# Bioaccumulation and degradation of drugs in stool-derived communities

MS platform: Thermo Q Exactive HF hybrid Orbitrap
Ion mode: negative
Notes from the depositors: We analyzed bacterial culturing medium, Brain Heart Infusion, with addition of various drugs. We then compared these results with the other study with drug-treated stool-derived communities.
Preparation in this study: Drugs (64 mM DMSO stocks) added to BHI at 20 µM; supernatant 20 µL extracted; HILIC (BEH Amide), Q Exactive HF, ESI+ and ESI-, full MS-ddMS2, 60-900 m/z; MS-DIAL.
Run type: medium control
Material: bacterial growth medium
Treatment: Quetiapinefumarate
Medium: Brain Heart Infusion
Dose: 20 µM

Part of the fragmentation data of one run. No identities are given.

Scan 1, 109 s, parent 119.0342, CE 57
{"peaks": [[59.013, 100]]}

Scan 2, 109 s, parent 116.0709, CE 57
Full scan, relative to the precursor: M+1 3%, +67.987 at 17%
{"peaks": [[99.925, 27], [116.071, 100]]}

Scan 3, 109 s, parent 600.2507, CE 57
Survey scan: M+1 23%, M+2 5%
{"peaks": [[51.748, 58], [90.689, 57], [93.784, 68], [109.312, 74], [136.073, 67], [138.033, 73], [198.722, 64], [600.246, 100]]}

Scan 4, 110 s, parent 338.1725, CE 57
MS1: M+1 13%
{"peaks": [[130.087, 81], [133.049, 30], [164.150, 17], [338.174, 100]]}

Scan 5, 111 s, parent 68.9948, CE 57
{"peaks": [[68.995, 100]]}

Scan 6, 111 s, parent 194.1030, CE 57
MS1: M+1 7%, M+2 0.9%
{"peaks": [[54.515, 93], [58.445, 84], [62.263, 93], [62.664, 77], [71.583, 75], [74.540, 80], [75.821, 80], [82.950, 100], [91.804, 80], [161.631, 98]]}

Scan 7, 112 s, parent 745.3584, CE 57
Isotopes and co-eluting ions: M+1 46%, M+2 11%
{"peaks": [[98.042, 33], [322.867, 41], [415.278, 41], [684.488, 44], [745.352, 100]]}

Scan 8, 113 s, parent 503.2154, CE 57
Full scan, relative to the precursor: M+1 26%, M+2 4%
{"peaks": [[50.075, 41], [57.415, 40], [79.002, 43], [93.603, 43], [275.103, 100], [287.460, 53]]}

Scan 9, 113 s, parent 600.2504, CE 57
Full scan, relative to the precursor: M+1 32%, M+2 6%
{"peaks": [[114.055, 33], [138.164, 31], [331.999, 36], [506.394, 39], [600.248, 100]]}

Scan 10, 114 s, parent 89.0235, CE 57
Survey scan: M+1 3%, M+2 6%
{"peaks": [[58.656, 14], [72.860, 13], [89.024, 100]]}

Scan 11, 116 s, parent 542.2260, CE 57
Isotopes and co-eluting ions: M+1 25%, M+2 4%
{"peaks": [[78.948, 89], [224.163, 86], [466.186, 98], [468.052, 100]]}

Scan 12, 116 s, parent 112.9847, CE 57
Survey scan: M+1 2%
{"peaks": [[68.995, 100], [112.985, 4]]}

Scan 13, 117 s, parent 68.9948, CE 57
{"peaks": [[52.782, 5], [65.725, 5], [68.995, 100]]}

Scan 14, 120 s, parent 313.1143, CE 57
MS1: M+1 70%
{"peaks": [[66.224, 17], [131.327, 23], [133.050, 100]]}

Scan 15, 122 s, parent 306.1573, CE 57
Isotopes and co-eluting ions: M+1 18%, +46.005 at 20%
{"peaks": [[67.029, 23], [70.010, 9], [104.942, 10], [112.051, 86], [306.157, 100]]}

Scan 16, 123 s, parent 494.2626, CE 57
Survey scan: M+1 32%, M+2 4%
{"peaks": [[149.872, 53], [282.986, 62], [325.809, 69], [364.088, 57], [494.261, 100]]}

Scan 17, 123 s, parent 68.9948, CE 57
{"peaks": [[68.995, 100]]}

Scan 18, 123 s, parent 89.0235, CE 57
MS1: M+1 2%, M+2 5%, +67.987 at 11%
{"peaks": [[50.771, 19], [82.846, 17], [89.024, 100]]}

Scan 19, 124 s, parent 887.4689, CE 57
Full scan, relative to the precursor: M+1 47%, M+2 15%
{"peaks": [[64.713, 85], [76.807, 94], [104.215, 88], [106.253, 84], [170.134, 92], [197.873, 100]]}

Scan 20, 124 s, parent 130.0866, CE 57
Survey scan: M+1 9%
{"peaks": [[97.559, 6], [103.596, 7], [108.422, 6], [130.086, 100]]}

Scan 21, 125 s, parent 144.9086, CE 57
{"peaks": [[75.669, 5], [79.956, 10], [80.964, 100], [88.846, 5]]}

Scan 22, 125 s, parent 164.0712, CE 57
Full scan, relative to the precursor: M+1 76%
{"peaks": [[72.008, 27], [95.060, 10], [147.045, 100], [164.071, 59]]}

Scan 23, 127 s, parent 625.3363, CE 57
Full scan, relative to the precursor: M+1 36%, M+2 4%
{"peaks": [[111.102, 23], [133.004, 25], [206.154, 28], [215.055, 26], [233.983, 28], [470.812, 27], [625.332, 100]]}

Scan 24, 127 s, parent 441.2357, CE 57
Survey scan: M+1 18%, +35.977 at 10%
{"peaks": [[141.124, 32], [241.798, 30], [281.978, 31], [397.208, 82], [441.238, 100]]}

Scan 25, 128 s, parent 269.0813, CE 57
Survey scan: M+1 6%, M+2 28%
{"peaks": [[51.982, 52], [60.896, 48], [135.031, 52], [269.080, 100]]}

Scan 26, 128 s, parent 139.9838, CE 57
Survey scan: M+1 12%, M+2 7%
{"peaks": [[76.021, 9], [95.934, 100], [104.943, 4], [139.984, 55]]}

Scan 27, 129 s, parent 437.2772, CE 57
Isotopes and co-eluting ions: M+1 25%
{"peaks": [[50.950, 40], [84.011, 37], [97.118, 37], [114.055, 60], [282.022, 52], [437.277, 100]]}

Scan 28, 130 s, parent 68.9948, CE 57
{"peaks": [[60.300, 5], [62.900, 5], [68.995, 100]]}

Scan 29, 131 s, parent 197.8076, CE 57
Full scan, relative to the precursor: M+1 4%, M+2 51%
{"peaks": [[160.841, 36], [162.806, 2], [162.838, 100], [197.808, 70]]}

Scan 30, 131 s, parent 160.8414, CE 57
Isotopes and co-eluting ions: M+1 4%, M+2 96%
{"peaks": [[160.796, 1], [160.810, 1], [160.817, 1], [160.841, 100], [160.880, 2]]}

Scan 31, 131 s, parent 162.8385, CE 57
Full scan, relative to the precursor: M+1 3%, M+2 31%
{"peaks": [[162.796, 2], [162.839, 100], [162.872, 2], [162.889, 1]]}

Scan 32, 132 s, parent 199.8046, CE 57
{"peaks": [[162.795, 2], [162.839, 85], [164.836, 77], [199.805, 100]]}

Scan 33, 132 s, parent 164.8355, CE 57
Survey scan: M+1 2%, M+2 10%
{"peaks": [[54.914, 1], [164.836, 100]]}

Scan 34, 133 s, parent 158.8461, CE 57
{"peaks": [[68.774, 1], [70.659, 1], [93.605, 1], [98.977, 1], [128.288, 1], [134.791, 1], [158.846, 100]]}

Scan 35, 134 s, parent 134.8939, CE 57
{"peaks": [[62.857, 1], [88.307, 1], [93.610, 1], [99.925, 19], [134.894, 100]]}

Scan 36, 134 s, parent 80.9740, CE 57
{"peaks": [[51.728, 71], [56.903, 77], [59.208, 73], [59.717, 100]]}

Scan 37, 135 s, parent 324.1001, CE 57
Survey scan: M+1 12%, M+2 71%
{"peaks": [[55.795, 64], [57.920, 58], [71.213, 55], [81.028, 55], [83.402, 61], [119.797, 60], [165.752, 58], [229.381, 57], [288.122, 100]]}

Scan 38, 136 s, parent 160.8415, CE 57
{"peaks": [[104.949, 1], [160.842, 100]]}

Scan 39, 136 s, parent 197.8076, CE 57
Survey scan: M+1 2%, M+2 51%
{"peaks": [[160.842, 37], [162.839, 100], [162.872, 2], [197.808, 78]]}

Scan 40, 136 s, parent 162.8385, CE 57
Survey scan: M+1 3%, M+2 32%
{"peaks": [[162.806, 2], [162.839, 100], [162.882, 1]]}

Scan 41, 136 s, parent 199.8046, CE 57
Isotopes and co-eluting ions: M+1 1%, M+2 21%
{"peaks": [[162.839, 89], [164.836, 83], [170.057, 2], [199.805, 100]]}

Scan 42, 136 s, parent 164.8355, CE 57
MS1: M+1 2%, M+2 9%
{"peaks": [[104.950, 1], [164.836, 100]]}

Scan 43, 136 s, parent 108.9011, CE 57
{"peaks": [[53.208, 11], [57.467, 13], [64.168, 11], [73.961, 11], [107.325, 12], [108.901, 100]]}

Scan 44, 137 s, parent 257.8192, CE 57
{"peaks": [[87.743, 77], [97.503, 79], [184.298, 83], [221.843, 100]]}

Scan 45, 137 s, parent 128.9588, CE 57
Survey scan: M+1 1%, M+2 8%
{"peaks": [[86.269, 85], [89.863, 87], [107.296, 85], [115.376, 100]]}

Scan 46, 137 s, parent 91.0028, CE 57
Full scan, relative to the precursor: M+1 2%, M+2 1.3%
{"peaks": [[52.565, 96], [76.643, 100], [87.114, 91]]}

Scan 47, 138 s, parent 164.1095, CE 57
{"peaks": [[72.008, 39], [91.054, 3], [147.044, 100]]}

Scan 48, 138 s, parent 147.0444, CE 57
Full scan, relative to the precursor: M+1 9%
{"peaks": [[57.059, 20], [147.044, 100]]}

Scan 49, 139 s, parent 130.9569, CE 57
{"peaks": [[54.492, 93], [61.612, 100]]}

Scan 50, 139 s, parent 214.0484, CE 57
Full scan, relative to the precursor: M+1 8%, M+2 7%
{"peaks": [[113.035, 4], [125.035, 5], [130.087, 100], [184.072, 9]]}

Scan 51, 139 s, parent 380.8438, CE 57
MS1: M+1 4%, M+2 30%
{"peaks": [[53.604, 8], [56.411, 9], [61.136, 10], [62.767, 9], [71.740, 9], [71.937, 10], [91.724, 9], [104.669, 9], [119.468, 9], [128.959, 100], [135.486, 9], [256.683, 10]]}

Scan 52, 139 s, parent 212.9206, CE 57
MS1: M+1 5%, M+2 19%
{"peaks": [[55.616, 14], [103.429, 13], [128.959, 100], [137.655, 13], [142.800, 15]]}

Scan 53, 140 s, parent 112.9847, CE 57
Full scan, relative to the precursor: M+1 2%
{"peaks": [[56.303, 2], [56.825, 3], [61.821, 3], [62.584, 2], [68.995, 100], [93.761, 3], [105.686, 3], [112.985, 3]]}

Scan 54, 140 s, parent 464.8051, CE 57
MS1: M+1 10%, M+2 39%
{"peaks": [[54.101, 36], [54.666, 42], [73.111, 34], [79.586, 32], [128.959, 100], [145.384, 37], [283.299, 37], [344.767, 39]]}

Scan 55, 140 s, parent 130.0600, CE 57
{"peaks": [[69.528, 100], [117.953, 100]]}

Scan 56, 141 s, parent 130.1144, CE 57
{"peaks": [[84.081, 45], [130.116, 100]]}

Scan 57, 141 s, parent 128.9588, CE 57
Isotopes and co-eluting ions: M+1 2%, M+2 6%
{"peaks": [[69.997, 95], [77.794, 80], [83.376, 100], [101.630, 79]]}

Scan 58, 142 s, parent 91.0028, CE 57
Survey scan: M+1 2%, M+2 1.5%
{"peaks": [[54.649, 100], [58.447, 81], [70.990, 82], [77.117, 78], [80.268, 92]]}

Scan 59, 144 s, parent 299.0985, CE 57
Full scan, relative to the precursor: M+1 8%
{"peaks": [[71.013, 5], [73.029, 9], [119.034, 100], [154.989, 4]]}

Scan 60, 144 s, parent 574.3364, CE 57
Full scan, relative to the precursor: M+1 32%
{"peaks": [[59.982, 30], [75.076, 32], [114.055, 55], [392.172, 35], [574.334, 100]]}
